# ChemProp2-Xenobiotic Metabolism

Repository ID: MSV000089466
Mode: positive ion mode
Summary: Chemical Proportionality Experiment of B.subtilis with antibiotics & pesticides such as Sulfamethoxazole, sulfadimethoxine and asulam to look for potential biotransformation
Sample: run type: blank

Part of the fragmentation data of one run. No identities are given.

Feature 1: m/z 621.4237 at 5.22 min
{"msms": {"74.097": 100, "147.186": 8, "183.162": 43, "185.159": 11, "224.952": 4}}

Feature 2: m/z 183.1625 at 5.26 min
{"msms": {"56.943": 8, "57.071": 10, "72.938": 18, "74.097": 100, "90.948": 8, "97.969": 5, "113.964": 75, "131.974": 42, "141.959": 9, "154.990": 6, "155.118": 5, "159.969": 19}}

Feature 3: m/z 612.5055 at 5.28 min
{"msms": {"57.070": 9, "74.097": 100, "80.948": 8, "217.763": 13, "217.790": 11, "303.323": 8}}

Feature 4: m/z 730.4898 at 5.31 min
{"msms": {"74.097": 100, "147.186": 12, "183.162": 77, "185.160": 15}}

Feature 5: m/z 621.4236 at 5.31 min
{"msms": {"74.097": 100, "147.185": 11, "183.162": 47, "185.159": 12, "218.785": 12}}

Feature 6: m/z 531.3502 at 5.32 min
{"msms": {"59.038": 5, "74.097": 5, "218.915": 5, "218.941": 11, "224.013": 4, "303.328": 4, "318.056": 3, "473.344": 18, "531.347": 100}}

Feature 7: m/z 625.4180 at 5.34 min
{"msms": {"60.005": 6, "74.097": 100, "81.976": 6, "92.018": 6, "147.186": 8, "183.163": 20, "185.160": 40, "251.812": 7, "252.241": 8, "303.345": 7, "527.580": 8}}

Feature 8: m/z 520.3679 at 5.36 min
{"msms": {"67.008": 4, "73.106": 5, "74.097": 21, "113.860": 4, "133.113": 5, "174.128": 100, "293.246": 5, "347.247": 5}}

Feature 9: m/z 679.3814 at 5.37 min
{"msms": {"74.097": 68, "96.079": 7, "102.884": 5, "132.055": 100, "134.052": 23, "183.163": 24, "205.144": 11, "241.121": 18, "350.182": 6, "352.185": 7, "625.747": 6}}

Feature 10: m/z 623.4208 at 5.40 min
{"msms": {"74.097": 100, "147.186": 9, "183.163": 36, "185.159": 23}}

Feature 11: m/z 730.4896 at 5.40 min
{"msms": {"74.097": 100, "147.186": 14, "183.162": 96, "185.160": 19, "292.228": 6}}

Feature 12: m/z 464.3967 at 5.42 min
{"msms": {"57.071": 14, "74.097": 100, "112.891": 4, "154.113": 5, "160.157": 5, "217.951": 30, "303.320": 9, "413.829": 5}}

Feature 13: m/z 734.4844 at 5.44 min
{"msms": {"74.097": 100, "80.948": 5, "147.186": 13, "183.163": 48, "185.160": 49}}

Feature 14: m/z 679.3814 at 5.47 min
{"msms": {"74.097": 68, "96.079": 7, "132.055": 100, "134.052": 18, "183.163": 21, "185.160": 5, "205.145": 15, "220.264": 9, "241.121": 15, "243.118": 8, "350.187": 7, "352.183": 8}}

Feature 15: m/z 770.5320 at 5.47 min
{"msms": {"57.071": 11, "74.097": 100, "218.074": 11}}

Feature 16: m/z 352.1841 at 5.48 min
{"msms": {"57.071": 4, "74.097": 100, "81.071": 6, "90.978": 5, "96.079": 19, "132.055": 48, "134.053": 21, "303.341": 4}}

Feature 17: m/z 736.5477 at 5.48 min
{"msms": {"57.071": 9, "74.097": 100, "183.163": 11, "185.159": 18, "439.204": 5, "495.263": 6, "551.327": 4}}

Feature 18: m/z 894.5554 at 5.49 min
{"msms": {"74.097": 100, "147.186": 14, "183.162": 93, "185.160": 30, "292.228": 5, "294.224": 5, "303.326": 6, "401.292": 12, "403.289": 20, "405.286": 5}}

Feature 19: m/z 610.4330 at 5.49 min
{"msms": {"57.071": 10, "74.097": 100, "217.883": 12, "281.294": 5, "282.279": 19}}

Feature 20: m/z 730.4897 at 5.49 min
{"msms": {"74.097": 100, "147.186": 15, "183.162": 88, "185.159": 18, "292.228": 6}}

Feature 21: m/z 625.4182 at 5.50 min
{"msms": {"74.097": 100, "147.186": 9, "183.162": 25, "185.159": 40}}

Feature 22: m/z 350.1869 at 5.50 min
{"msms": {"74.097": 100, "96.079": 19, "132.055": 77}}

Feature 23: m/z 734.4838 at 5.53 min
{"msms": {"74.097": 100, "147.186": 10, "183.162": 40, "185.159": 38}}

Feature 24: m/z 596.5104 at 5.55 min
{"msms": {"57.071": 11, "74.097": 100, "217.796": 10}}

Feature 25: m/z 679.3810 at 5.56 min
{"msms": {"74.097": 56, "96.079": 11, "132.055": 100, "134.052": 21, "183.162": 21, "185.159": 6, "205.144": 15, "241.121": 15, "243.118": 9, "350.187": 6, "352.185": 9}}

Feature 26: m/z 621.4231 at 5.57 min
{"msms": {"74.097": 100, "147.186": 9, "183.163": 45, "185.159": 12}}

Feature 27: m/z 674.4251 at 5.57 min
{"msms": {"74.097": 100, "147.185": 12, "183.162": 70, "185.159": 10, "303.331": 6}}

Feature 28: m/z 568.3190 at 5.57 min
{"msms": {"74.097": 77, "96.079": 9, "132.055": 100, "183.162": 13, "205.145": 10, "241.121": 10}}

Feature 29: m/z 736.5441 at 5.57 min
{"msms": {"57.071": 8, "74.097": 100, "147.185": 5, "183.162": 16, "185.159": 32, "219.277": 5, "495.265": 5}}

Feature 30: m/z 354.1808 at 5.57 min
{"msms": {"57.071": 5, "74.097": 100, "80.949": 6, "96.079": 15, "132.055": 22, "134.052": 41, "272.181": 5, "304.225": 4}}

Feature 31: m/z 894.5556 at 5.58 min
{"msms": {"74.097": 82, "147.186": 16, "183.162": 100, "185.159": 33, "292.227": 6, "294.225": 5, "401.293": 13, "403.292": 22, "405.287": 5}}

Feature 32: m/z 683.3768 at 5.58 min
{"msms": {"59.050": 5, "74.097": 96, "96.079": 18, "132.055": 95, "134.052": 100, "147.186": 8, "183.162": 15, "185.159": 14, "205.144": 17, "207.141": 12, "217.238": 39, "217.264": 11, "243.118": 18, "303.343": 12, "352.185": 9, "354.181": 9}}

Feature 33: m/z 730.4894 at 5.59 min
{"msms": {"74.097": 100, "147.186": 14, "183.162": 94, "185.159": 19, "292.228": 6}}

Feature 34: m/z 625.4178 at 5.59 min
{"msms": {"74.097": 100, "147.186": 9, "183.162": 23, "185.159": 32}}

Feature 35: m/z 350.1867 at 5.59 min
{"msms": {"74.097": 100, "96.079": 19, "132.055": 74}}

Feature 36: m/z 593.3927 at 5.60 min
{"msms": {"74.097": 100, "115.005": 4, "147.186": 10, "183.162": 47, "185.159": 14, "222.256": 7, "222.278": 7}}

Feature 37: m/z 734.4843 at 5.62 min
{"msms": {"74.097": 100, "147.186": 16, "183.162": 66, "184.165": 4, "185.159": 59, "218.111": 5}}

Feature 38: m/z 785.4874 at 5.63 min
{"msms": {"59.050": 9, "74.097": 100, "93.961": 6, "147.185": 15, "183.162": 79, "185.159": 25, "292.226": 7, "403.291": 14}}

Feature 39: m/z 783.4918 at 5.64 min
{"msms": {"59.050": 22, "74.097": 100, "105.993": 4, "127.976": 6, "147.186": 13, "183.162": 100, "185.159": 11, "292.229": 9, "303.341": 10, "335.118": 5, "401.294": 9}}

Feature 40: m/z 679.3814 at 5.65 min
{"msms": {"74.097": 75, "96.079": 8, "132.055": 100, "134.053": 22, "147.186": 6, "183.162": 29, "185.159": 5, "205.145": 17, "207.141": 5, "220.265": 7, "241.121": 16, "243.118": 7, "350.187": 6, "352.184": 9}}

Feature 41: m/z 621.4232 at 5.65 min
{"msms": {"74.097": 100, "147.186": 9, "183.162": 43, "185.159": 11}}

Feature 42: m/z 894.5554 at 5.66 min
{"msms": {"74.097": 87, "147.186": 17, "183.162": 100, "185.159": 32, "292.228": 7, "294.226": 8, "401.293": 13, "403.292": 20, "405.287": 4}}

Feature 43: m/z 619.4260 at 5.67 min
{"msms": {"74.097": 100, "147.186": 11, "183.162": 68}}

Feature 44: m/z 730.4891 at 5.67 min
{"msms": {"74.097": 100, "147.186": 15, "183.162": 99, "185.159": 20, "292.228": 6}}

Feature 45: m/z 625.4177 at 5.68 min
{"msms": {"74.097": 100, "147.186": 8, "183.162": 29, "185.159": 38}}

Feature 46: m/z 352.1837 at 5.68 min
{"msms": {"74.097": 100, "96.079": 16, "132.055": 47, "134.053": 24, "218.180": 11}}

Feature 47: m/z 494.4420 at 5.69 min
{"msms": {"57.071": 10, "74.097": 100, "218.231": 20, "303.321": 4}}

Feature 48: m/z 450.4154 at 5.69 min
{"msms": {"57.071": 8, "74.097": 100}}

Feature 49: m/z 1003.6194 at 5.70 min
{"msms": {"74.097": 51, "94.119": 5, "147.185": 17, "183.163": 100, "185.160": 24, "401.295": 26, "403.289": 25}}

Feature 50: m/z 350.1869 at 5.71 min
{"msms": {"74.097": 100, "96.079": 16, "132.055": 68}}

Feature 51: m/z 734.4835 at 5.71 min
{"msms": {"74.097": 100, "147.186": 16, "183.162": 57, "185.159": 51}}
